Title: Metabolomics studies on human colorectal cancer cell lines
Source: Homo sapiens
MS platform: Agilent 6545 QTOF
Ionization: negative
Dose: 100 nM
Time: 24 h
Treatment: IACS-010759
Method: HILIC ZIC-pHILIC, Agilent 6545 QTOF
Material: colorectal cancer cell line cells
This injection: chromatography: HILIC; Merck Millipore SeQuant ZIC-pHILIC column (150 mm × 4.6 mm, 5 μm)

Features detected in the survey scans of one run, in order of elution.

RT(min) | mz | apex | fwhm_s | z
26.08 | 330.943 | 2.2e3 | 22 | -
26.09 | 198.954 | 9.5e3 | 8 | -
26.10 | 197.960 | 3.3e3 | 10 | -
26.10 | 326.035 | 2.6e3 | 4 | -
26.11 | 173.104 | 5.0e3 | 22 | -
26.12 | 344.061 | 2.9e3 | 17 | -
26.12 | 487.901 | 2.4e3 | 7 | -
26.12 | 197.974 | 2.3e3 | 11 | -
26.13 | 198.959 | 9.1e3 | 11 | -
26.14 | 418.098 | 2.7e3 | 28 | -
26.14 | 469.943 | 2.5e3 | 348 | -
26.15 | 173.120 | 2.8e3 | 22 | -
26.20 | 666.856 | 2.4e3 | 8 | -
26.21 | 326.031 | 2.7e3 | 11 | -
26.21 | 78.978 | 2.6e3 | 45 | -
26.21 | 667.828 | 2.4e3 | 99 | -
26.22 | 417.095 | 8.8e3 | 9 | -
26.22 | 310.935 | 3.6e3 | 8 | -
26.23 | 390.912 | 2.9e3 | 22 | -
26.26 | 174.956 | 2.9e3 | 68 | -
26.26 | 544.871 | 2.5e3 | 8 | -
26.27 | 640.860 | 2.7e3 | 5 | -
26.28 | 492.863 | 2.6e3 | 111 | -
26.28 | 314.885 | 2.3e3 | 34 | -
26.29 | 198.970 | 6.2e3 | 4 | 1
26.29 | 238.980 | 2.2e3 | 14 | -
26.29 | 199.954 | 2.1e3 | 95 | -
26.31 | 258.940 | 3.8e3 | 53 | -
26.32 | 335.037 | 2.3e3 | 4 | -
26.35 | 411.112 | 3.7e3 | 5 | -
26.35 | 196.910 | 3.1e3 | 16 | -
26.35 | 235.007 | 2.2e3 | 47 | -
26.35 | 467.892 | 2.1e3 | 5 | -
26.36 | 640.859 | 2.3e3 | 4 | -
26.38 | 232.941 | 5.5e3 | 16 | -
26.38 | 603.986 | 2.1e3 | 12 | -
26.40 | 389.914 | 3.3e3 | 42 | -
26.40 | 111.009 | 2.3e3 | 126 | -
26.42 | 436.109 | 5.0e3 | 9 | -
26.42 | 587.855 | 3.3e3 | 113 | -
26.44 | 417.095 | 9.0e3 | 3 | -
26.44 | 232.928 | 8.3e3 | 26 | -
26.44 | 208.042 | 3.5e3 | 154 | -
26.44 | 197.958 | 3.5e3 | 26 | -
26.44 | 326.032 | 3.3e3 | 16 | -
26.44 | 174.960 | 2.6e3 | 3 | -
26.45 | 510.876 | 8.9e3 | 130 | -
26.46 | 666.829 | 5.1e3 | 109 | -
26.46 | 241.964 | 2.1e3 | 45 | -
26.47 | 274.894 | 6.3e3 | 80 | -
26.47 | 344.062 | 3.2e3 | 11 | -
26.47 | 648.817 | 2.9e3 | 91 | -
26.47 | 566.847 | 2.2e3 | 48 | -
26.50 | 273.888 | 2.2e3 | 10 | -
26.53 | 336.918 | 2.6e3 | 3 | 1
26.55 | 512.873 | 2.7e3 | 114 | -
26.56 | 590.851 | 3.5e3 | 107 | -
26.57 | 389.890 | 7.1e3 | 151 | -
26.59 | 417.096 | 9.6e3 | 7 | -
26.59 | 208.025 | 6.7e3 | 166 | 1
26.59 | 509.877 | 2.2e3 | 135 | -
26.60 | 232.926 | 9.7e3 | 17 | -
26.60 | 165.036 | 3.2e3 | 121 | -
26.60 | 434.122 | 2.6e3 | 3 | -
26.62 | 96.960 | 8.2e3 | 108 | -
26.62 | 249.994 | 4.0e3 | 49 | -
26.63 | 165.018 | 5.1e3 | 122 | -
26.63 | 511.875 | 2.8e3 | 120 | -
26.68 | 390.911 | 2.8e3 | 7 | -
26.68 | 426.100 | 2.3e3 | 7 | -
26.70 | 121.029 | 4.0e3 | 132 | -
26.70 | 344.062 | 3.4e3 | 9 | -
26.70 | 467.892 | 2.2e3 | 9 | -
26.71 | 198.959 | 9.3e3 | 5 | -
26.72 | 488.876 | 3.1e3 | 120 | -
26.73 | 198.954 | 9.3e3 | 7 | -
26.73 | 198.968 | 6.5e3 | 7 | -
26.73 | 570.841 | 3.7e3 | 106 | -
26.73 | 233.924 | 2.4e3 | 31 | -
26.74 | 196.909 | 3.0e3 | 19 | -
26.75 | 467.868 | 4.5e3 | 116 | -
26.75 | 418.098 | 2.9e3 | 11 | -
26.79 | 335.041 | 3.2e3 | 41 | -
26.80 | 544.869 | 2.4e3 | 5 | -
26.80 | 565.852 | 2.3e3 | 66 | -
26.82 | 326.052 | 2.4e3 | 17 | -
26.83 | 252.998 | 7.2e3 | 124 | 1
26.83 | 197.962 | 3.3e3 | 8 | -
26.84 | 326.031 | 3.3e3 | 13 | -
26.85 | 191.036 | 4.1e3 | 48 | -
26.85 | 189.031 | 3.9e3 | 53 | -
26.88 | 198.959 | 9.4e3 | 7 | -
26.88 | 258.921 | 6.8e3 | 30 | -
26.89 | 389.914 | 3.6e3 | 26 | -
26.89 | 468.867 | 3.5e3 | 114 | -
26.89 | 268.009 | 3.0e3 | 133 | -
26.89 | 242.979 | 2.2e3 | 30 | -
26.90 | 426.082 | 3.3e3 | 8 | -
26.90 | 257.927 | 2.2e3 | 8 | -
26.91 | 606.862 | 2.1e3 | 95 | -
